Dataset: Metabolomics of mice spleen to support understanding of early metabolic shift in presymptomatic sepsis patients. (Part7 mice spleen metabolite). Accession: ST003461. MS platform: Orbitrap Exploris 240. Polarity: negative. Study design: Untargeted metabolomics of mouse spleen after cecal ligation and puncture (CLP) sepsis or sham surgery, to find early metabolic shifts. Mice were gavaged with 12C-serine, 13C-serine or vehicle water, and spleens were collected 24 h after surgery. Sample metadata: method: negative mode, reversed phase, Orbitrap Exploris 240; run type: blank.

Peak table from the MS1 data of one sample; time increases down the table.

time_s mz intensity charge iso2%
879 134.875 3.4e4 - -
879 435.865 2.7e4 - -
879 403.849 2.6e4 - -
880 100.953 3.9e4 - -
880 173.876 3.2e4 - -
880 131.944 3.0e4 - -
880 117.000 2.9e4 - -
880 204.974 2.8e4 - -
880 667.705 3.6e4 - -
880 318.798 2.7e4 - -
880 320.833 2.6e4 - -
881 553.876 3.8e4 - -
881 276.896 3.5e4 - -
881 236.879 3.2e4 - -
882 404.954 2.4e4 - -
882 130.940 2.3e4 - -
882 204.018 3.5e4 - -
882 544.819 3.1e4 - -
882 187.098 3.0e4 - -
882 340.203 2.9e4 - -
882 535.807 2.9e4 - -
882 414.851 2.7e4 - -
882 306.908 2.6e4 - -
883 738.767 4.2e4 - -
883 611.718 3.8e4 - -
883 426.829 3.8e4 - -
883 130.984 3.6e4 - -
883 157.863 3.5e4 - -
883 302.874 3.3e4 - -
883 432.182 2.7e4 - -
883 266.896 2.6e4 - -
883 199.894 2.5e4 - -
883 321.872 2.5e4 - -
884 175.962 6.6e4 - -
884 550.799 3.7e4 - -
884 669.748 3.2e4 - -
884 137.896 3.0e4 - -
884 493.819 2.6e4 - -
884 604.793 4.9e4 - -
884 478.777 4.5e4 - -
884 221.842 3.2e4 - -
884 474.781 3.1e4 - -
884 483.792 2.9e4 - -
884 369.878 2.8e4 - -
885 248.922 3.4e4 - -
885 466.796 3.2e4 - -
885 262.858 2.9e4 - -
886 200.859 9.9e4 - -
886 235.827 3.9e4 - -
886 199.851 3.5e4 - -
886 244.884 3.4e4 - -
886 522.777 3.4e4 - -
886 231.924 2.7e4 - -
886 102.934 8.3e4 - -
886 312.836 4.1e4 - -
886 201.867 3.6e4 - -
886 350.858 3.6e4 - -
886 289.895 3.4e4 - -
886 165.894 3.2e4 - -
886 187.873 3.0e4 - -
886 597.790 3.0e4 - -
887 657.717 3.1e4 - -
887 202.929 3.0e4 - -
887 790.696 2.9e4 - -
887 526.809 2.7e4 - -
888 500.784 2.7e4 - -
888 131.944 2.6e4 - -
888 394.817 2.3e4 - -
888 489.826 4.6e4 - -
888 186.934 3.8e4 - -
888 147.935 3.6e4 - -
888 209.919 3.0e4 - -
889 330.899 3.3e4 - -
889 591.762 3.2e4 - -
890 407.879 3.8e4 - -
890 155.897 3.1e4 - -
890 230.905 3.1e4 - -
890 462.878 7.8e4 - -
890 624.754 3.9e4 - -
890 602.765 2.5e4 - -
890 157.881 2.4e4 - -
891 544.818 4.0e4 - -
891 251.938 3.7e4 - -
891 181.907 3.6e4 - -
891 328.890 3.4e4 - -
891 561.866 3.1e4 - -
892 793.691 4.1e4 - -
892 154.974 3.8e4 - -
892 404.955 3.0e4 - -
892 482.811 3.0e4 - -
892 257.906 2.7e4 - -
892 258.890 2.6e4 - -
893 102.933 8.7e4 - -
893 355.850 3.0e4 - -
893 728.810 2.7e4 - -
893 417.849 2.6e4 - -
894 256.868 3.4e4 - -
894 318.891 3.1e4 - -
894 367.877 2.9e4 - -
894 342.825 2.8e4 - -
894 446.833 2.5e4 - -
894 488.780 2.6e4 - -
894 134.875 2.6e4 - -
896 418.846 3.9e4 - -
896 284.878 3.4e4 - -
896 456.132 3.1e4 - -
896 187.098 3.6e4 - -
896 199.851 3.6e4 - -
896 136.892 3.5e4 - -
